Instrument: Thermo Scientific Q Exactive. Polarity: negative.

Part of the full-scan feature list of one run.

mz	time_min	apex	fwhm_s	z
417.045	2.57	3.2e6	2	-
376.280	2.57	1.6e6	8	-
213.150	2.57	3.0e7	5	-
367.243	2.57	5.8e6	6	-
283.119	2.57	5.7e6	10	1
299.114	2.57	5.2e6	8	-
166.051	2.57	5.0e6	7	-
229.108	2.57	4.7e6	12	-
329.198	2.57	4.1e6	7	-
388.999	2.57	3.6e6	5	1
255.160	2.57	3.4e6	8	-
283.155	2.57	3.0e6	11	1
167.035	2.57	2.2e6	7	-
369.193	2.57	2.1e6	10	-
343.249	2.58	2.6e6	8	-
543.427	2.58	2.5e6	5	1
431.302	2.59	7.0e6	5	1
214.153	2.59	3.9e6	5	-
216.981	2.59	2.6e6	8	-
457.245	2.59	2.0e6	12	-
369.156	2.59	1.9e6	12	-
459.260	2.59	1.8e6	10	-
281.140	2.59	1.7e6	12	-
473.218	2.59	4.2e7	5	1
361.260	2.59	3.5e7	6	1
359.172	2.59	1.0e7	8	1
389.537	2.59	8.9e6	2	-
375.167	2.59	7.3e6	11	-
389.053	2.59	7.2e6	2	-
241.145	2.59	5.6e6	7	1
417.595	2.59	2.7e6	2	1
401.182	2.59	2.5e6	13	-
413.197	2.59	2.3e6	4	-
427.197	2.59	1.9e6	11	-
143.108	2.60	2.3e6	6	-
413.219	2.60	2.0e6	13	-
327.182	2.60	1.9e6	13	-
355.177	2.60	2.8e6	12	-
399.203	2.60	2.8e6	12	-
401.218	2.61	3.1e6	12	-
239.129	2.61	2.4e6	9	-
475.255	2.61	1.7e6	11	-
385.151	2.61	1.7e6	12	-
371.172	2.61	4.1e6	11	1
433.208	2.62	5.6e6	6	1
389.183	2.62	4.8e6	9	-
415.198	2.62	4.5e6	10	-
415.234	2.62	3.7e6	9	1
341.270	2.62	2.7e6	7	1
403.198	2.62	2.7e6	12	-
269.103	2.62	2.5e6	13	-
341.161	2.62	2.5e6	13	-
413.182	2.62	2.0e6	12	-
387.239	2.62	1.9e6	8	-
461.239	2.62	1.9e6	11	-
443.229	2.62	1.7e6	14	-
357.193	2.62	5.1e6	9	-
433.317	2.62	4.1e6	5	1
373.151	2.62	3.5e6	9	1
331.177	2.62	2.7e6	9	-
429.213	2.62	2.6e6	12	-
329.125	2.62	2.6e6	11	-
445.199	2.62	2.2e6	4	-
303.109	2.62	2.1e6	9	-
421.208	2.62	1.9e6	7	-
389.002	2.62	1.8e6	1	-
405.213	2.62	1.7e6	8	-
345.156	2.63	4.1e6	10	-
389.543	2.63	3.3e6	2	1
315.109	2.63	2.0e6	13	-
299.150	2.64	4.0e6	12	-
255.088	2.64	3.9e6	9	-
169.087	2.64	2.1e6	10	-
269.140	2.64	1.9e6	11	-
447.224	2.64	1.7e6	8	-
313.130	2.65	1.0e7	6	1
327.254	2.65	5.6e6	7	1
387.203	2.65	2.9e6	12	1
97.066	2.65	2.3e6	10	-
355.141	2.65	2.0e6	12	-
153.092	2.65	1.9e6	9	-
169.051	2.65	1.8e6	9	-
417.214	2.65	5.9e6	7	1
287.150	2.65	4.6e6	6	1
345.192	2.65	3.6e6	7	1
199.134	2.65	2.6e6	6	-
385.187	2.65	2.4e6	12	1
315.145	2.66	1.6e7	5	1
243.124	2.66	5.1e6	8	1
357.156	2.66	4.7e6	8	1
253.108	2.66	3.7e6	5	1
387.167	2.66	3.6e6	8	1
225.113	2.66	3.4e6	7	-
227.129	2.66	3.3e6	6	-
155.071	2.66	3.3e6	10	-
431.229	2.66	3.0e6	8	1
295.119	2.66	2.8e6	5	1
185.046	2.66	2.3e6	5	-
225.077	2.66	2.1e6	8	-
473.238	2.66	1.8e6	13	1
301.130	2.66	1.0e7	7	1
99.045	2.66	5.1e6	9	-
285.135	2.66	3.7e6	8	1
297.135	2.66	3.4e6	9	-
187.098	2.66	3.4e6	8	-
197.082	2.66	3.0e6	7	-
213.077	2.66	2.9e6	7	-
419.229	2.66	2.9e6	7	1
225.062	2.66	2.9e6	4	-
343.140	2.66	2.8e6	9	1
255.124	2.66	2.7e6	9	-
347.172	2.66	2.6e6	10	-
403.234	2.66	2.1e6	9	-
127.040	2.66	1.9e6	10	-
363.167	2.66	1.7e6	9	-
347.208	2.66	1.7e6	6	-
514.284	2.67	1.3e7	5	1
119.035	2.67	4.6e6	27	-
361.187	2.67	4.1e6	6	1
165.041	2.67	3.3e6	4	-
87.009	2.67	3.0e6	8	-
113.061	2.67	2.9e6	9	-
271.155	2.67	2.6e6	7	-
211.098	2.67	2.1e6	7	-
373.187	2.67	7.7e6	7	1
301.166	2.67	3.0e6	6	-
431.193	2.67	2.6e6	8	1
375.203	2.67	2.1e6	7	-
267.124	2.67	1.9e6	8	-
303.182	2.67	1.7e6	5	-
329.161	2.68	4.8e6	7	1
361.151	2.68	2.4e6	5	-
227.093	2.68	3.5e6	8	-
215.093	2.69	1.3e7	6	1
157.051	2.69	5.2e6	8	-
257.140	2.69	4.6e6	8	-
463.328	2.69	4.2e6	4	1
327.145	2.69	3.9e6	7	1
287.114	2.69	3.4e6	7	-
231.088	2.69	3.0e6	9	-
213.113	2.69	2.0e6	6	-
885.550	2.69	1.9e6	4	1
185.082	2.70	6.6e6	5	1
185.118	2.70	4.2e6	5	1
245.103	2.70	4.2e6	8	-
313.166	2.70	3.2e6	7	1
303.145	2.70	3.0e6	8	1
317.125	2.70	3.0e6	8	-
144.046	2.70	2.9e6	4	-
371.208	2.70	2.3e6	12	1
275.114	2.70	2.2e6	5	-
359.208	2.70	2.0e6	8	1
257.103	2.70	8.0e6	10	-
239.093	2.70	6.9e6	5	1
134.895	2.71	5.9e6	2	-
241.108	2.71	5.6e6	7	1
271.119	2.71	5.2e6	7	1
199.098	2.71	3.3e6	6	-
333.156	2.71	2.7e6	4	1
305.161	2.71	2.0e6	3	-
136.892	2.71	1.8e6	2	-
289.166	2.71	1.8e6	6	-
331.140	2.71	1.2e7	3	1
201.077	2.71	4.8e6	4	1
319.140	2.71	4.2e6	3	1
317.161	2.71	3.0e6	9	1
321.156	2.71	2.0e6	3	-
393.278	2.72	1.9e7	3	1
171.103	2.72	4.9e6	4	-
602.347	2.72	4.3e6	3	1
351.122	2.72	4.2e6	3	1
582.378	2.72	3.2e6	3	1
349.143	2.72	3.1e6	3	1
301.202	2.72	2.2e6	6	-
407.184	2.72	2.1e6	3	1
337.143	2.72	2.1e6	3	-
337.107	2.72	1.9e6	3	-
363.122	2.72	1.8e6	3	-
407.148	2.72	1.7e6	3	-
365.247	2.73	4.2e7	4	1
307.096	2.73	9.3e6	3	1
554.347	2.73	3.3e6	3	1
295.096	2.73	3.1e6	3	-
353.138	2.73	2.7e6	3	1
299.223	2.73	2.6e6	3	1
409.164	2.73	2.3e6	3	1
309.111	2.73	2.2e6	3	-
335.127	2.73	2.2e6	3	-
315.218	2.73	2.1e6	4	-
323.127	2.73	1.7e6	2	-
293.080	2.73	6.0e6	3	1
285.208	2.73	4.5e6	3	1
321.112	2.73	2.3e6	3	1
279.101	2.73	2.3e6	3	-
293.117	2.73	1.6e6	3	-
599.321	2.74	3.3e6	4	1
257.176	2.74	1.9e6	3	-
500.279	2.74	4.7e6	5	1
524.279	2.74	4.0e6	5	-
619.290	2.74	2.3e6	4	1
243.160	2.74	1.9e6	6	-
578.303	2.75	1.4e7	5	1
530.302	2.75	1.3e7	5	1
96.970	2.75	6.5e6	32	-
554.303	2.75	5.7e6	5	1
602.303	2.75	4.8e6	5	1
480.310	2.75	3.6e6	6	1
452.279	2.75	3.4e6	5	1
323.091	2.75	1.7e6	4	-
558.334	2.75	9.6e6	6	1
98.967	2.75	2.5e6	32	-
140.976	2.79	6.0e6	23	-
193.979	2.79	4.2e6	24	-
144.970	2.79	2.1e6	22	-
142.973	2.79	6.0e6	23	-
70.946	2.80	4.8e6	24	-
72.943	2.80	4.0e6	24	-
87.973	2.80	3.6e6	23	-
89.970	2.80	2.5e6	22	-
301.983	2.80	1.7e6	23	-
195.976	2.83	5.4e6	24	-
197.973	2.83	2.6e6	25	-
218.104	3.00	1.7e6	16	-
92.928	3.03	5.5e6	48	-
94.925	3.03	3.7e6	48	-
86.000	3.21	2.1e6	15	-
155.002	3.23	2.7e6	16	-
254.982	3.25	8.1e6	8	1
406.168	3.36	2.1e6	6	1
140.976	3.37	2.8e6	7	-
142.973	3.37	2.7e6	6	-
70.946	3.37	2.5e6	7	-
72.943	3.37	2.2e6	8	-
193.979	3.37	2.1e6	7	-
195.976	3.38	2.6e6	7	-
141.017	3.44	3.7e6	12	1
417.323	3.59	2.6e6	20	-
158.061	3.61	1.2e7	30	-
281.249	3.69	1.9e6	13	-
283.265	3.69	1.3e7	13	1
365.247	3.71	1.8e6	21	1
80.917	3.72	4.4e6	12	-
78.919	3.72	4.0e6	12	-
255.233	3.76	1.1e7	12	-
256.237	3.78	1.9e6	12	-
248.998	3.94	2.3e6	10	-
189.004	3.95	5.6e6	11	1
117.019	3.95	2.8e6	12	1
89.025	3.96	2.5e6	14	-
161.009	3.96	1.9e6	11	-
157.123	3.99	2.1e6	6	1
143.108	4.02	1.8e6	5	1
273.135	4.02	1.9e6	9	1
213.150	4.03	1.1e7	4	1
259.119	4.03	2.8e6	5	1
157.051	4.03	2.2e6	6	1
299.187	4.03	2.0e6	4	1
227.166	4.03	1.8e6	5	1
241.145	4.03	3.4e6	4	1
129.092	4.03	2.0e6	4	1
215.093	4.04	7.2e6	5	1
173.046	4.04	4.4e6	22	1
229.108	4.04	2.9e6	5	1
243.124	4.04	2.6e6	4	1
257.103	4.04	2.5e6	5	1
840.577	4.04	1.8e6	5	1
187.098	4.04	1.7e6	5	1
199.134	4.04	1.7e6	4	1
95.025	4.04	3.0e6	3	1
816.532	4.05	2.4e6	9	-
70.946	4.12	3.1e6	6	-
406.168	4.17	7.5e7	23	1
96.970	4.17	5.5e6	29	-
98.967	4.17	2.0e6	29	-
442.144	4.17	1.9e6	26	1
578.303	6.87	1.3e7	4	1
530.302	6.87	1.9e7	4	1
558.334	6.87	1.4e7	4	1
554.303	6.87	6.5e6	4	1
480.310	6.87	5.4e6	4	1
452.279	6.87	4.2e6	4	1
602.303	6.87	4.2e6	4	1
500.279	6.87	4.0e6	4	1
599.321	6.87	3.2e6	4	1
524.279	6.87	3.2e6	4	1
556.318	6.87	1.8e6	4	1
74.940	6.89	2.3e6	81	-
123.949	6.90	2.8e6	81	-
125.946	6.90	2.7e6	85	-
87.973	6.91	7.5e6	97	-
89.970	6.91	5.2e6	97	-
303.980	6.91	1.9e6	109	-
70.946	6.93	1.2e7	89	-
140.976	6.93	1.2e7	113	-
142.973	6.93	1.1e7	114	-
72.943	6.93	1.1e7	81	-
193.979	6.93	7.3e6	124	-
197.973	6.93	4.7e6	113	-
301.983	6.93	2.5e6	98	-
329.483	6.93	2.2e6	120	-
462.990	6.93	2.0e6	96	1
354.986	6.93	1.9e6	109	-
330.482	6.93	1.8e6	112	-
195.976	6.93	9.3e6	123	-
144.970	6.93	3.8e6	112	-
248.980	6.93	2.4e6	101	-
356.984	6.93	2.2e6	107	-
355.985	6.94	1.8e6	115	-
117.019	6.95	3.4e6	14	-
328.485	6.96	1.8e6	121	-
128.035	6.98	2.4e6	15	1
173.046	7.01	4.0e6	8	1
145.051	7.02	3.6e6	11	1
101.024	7.02	3.2e6	9	1
143.071	7.02	2.1e6	9	1
92.928	7.03	6.2e6	23	-
129.056	7.04	4.4e6	8	1
94.925	7.05	4.1e6	23	-
190.037	7.08	2.3e6	11	-
168.067	7.09	2.7e6	11	1
162.842	7.09	1.7e6	6	-
279.039	7.11	5.0e6	10	1
302.066	7.11	3.5e6	9	1
255.233	7.14	3.2e6	63	1
159.030	7.14	2.5e6	9	1
208.986	7.14	2.4e6	16	-
115.040	7.14	1.9e6	14	-
129.019	7.14	5.4e6	13	1
219.037	7.14	2.9e6	14	-
116.973	7.14	1.8e6	26	-
226.997	7.15	9.0e6	15	1
142.999	7.15	2.4e6	10	1
96.970	7.17	3.9e6	27	-
283.265	7.17	3.4e6	63	-
303.147	7.19	2.6e6	11	1
142.999	7.22	1.9e6	2	-
189.041	7.28	1.7e7	18	-
254.016	7.30	1.8e6	98	-
89.024	7.31	1.1e7	18	-
103.040	7.37	7.2e6	13	1
157.037	7.47	2.0e6	16	-
218.103	7.58	2.0e7	11	1
281.099	7.58	4.9e6	12	1
254.080	7.58	3.1e6	12	1
217.003	7.70	4.3e6	47	-
128.035	7.91	7.2e6	8	1
337.045	7.92	2.4e6	8	1
237.092	7.93	1.4e7	7	1
159.066	7.93	1.9e6	9	-
165.019	7.93	1.7e6	8	1
134.895	7.96	7.0e6	14	-
136.892	7.96	2.2e6	13	-
94.981	8.03	3.9e6	63	-
582.200	8.23	2.8e6	14	-
203.083	8.53	1.2e7	22	-
165.075	8.64	6.4e6	29	-
164.072	8.66	6.5e7	30	-
131.035	8.81	4.3e6	23	-
130.134	8.85	1.6e6	6	-
130.039	8.86	1.6e6	3	-
130.134	8.94	2.1e6	3	-
130.040	8.98	2.2e6	7	-
130.135	8.99	2.3e6	3	-
130.135	9.02	2.5e6	3	1
131.091	9.04	1.2e7	52	1
131.035	9.05	2.1e6	2	-
130.087	9.06	1.7e8	52	-
212.091	9.06	3.0e6	52	-
130.135	9.11	2.3e6	2	-
130.040	9.12	2.3e6	4	-
130.135	9.16	2.2e6	4	1
130.135	9.28	1.7e6	2	1
130.040	9.29	1.8e6	3	1
130.040	9.40	1.8e6	8	-
130.134	9.43	1.8e6	4	1
130.135	9.48	1.9e6	5	1
130.040	9.51	1.9e6	3	1
130.135	9.54	1.8e6	6	-
146.966	9.57	6.4e6	118	-
132.868	9.60	2.1e6	87	-
105.989	9.77	1.9e6	69	-
141.017	9.85	2.8e7	118	1
217.003	9.88	6.7e6	42	-
128.035	9.92	3.3e6	6	1
99.006	9.97	1.8e6	70	1
237.092	9.98	1.3e7	7	1
305.045	9.99	6.9e6	6	1
165.019	10.01	3.8e6	6	1
173.082	10.01	2.8e6	7	1
201.041	10.01	2.8e6	6	1
121.030	10.01	2.7e6	605	-
176.093	10.04	4.0e6	22	1
159.066	10.06	5.9e6	7	1
145.014	10.14	3.8e7	9	1
101.024	10.14	7.3e6	9	-
148.044	10.17	1.0e7	17	1
348.087	10.17	1.8e6	9	1
124.007	10.22	4.6e7	7	1
180.067	10.31	2.7e7	26	1
131.035	10.31	5.2e6	9	1
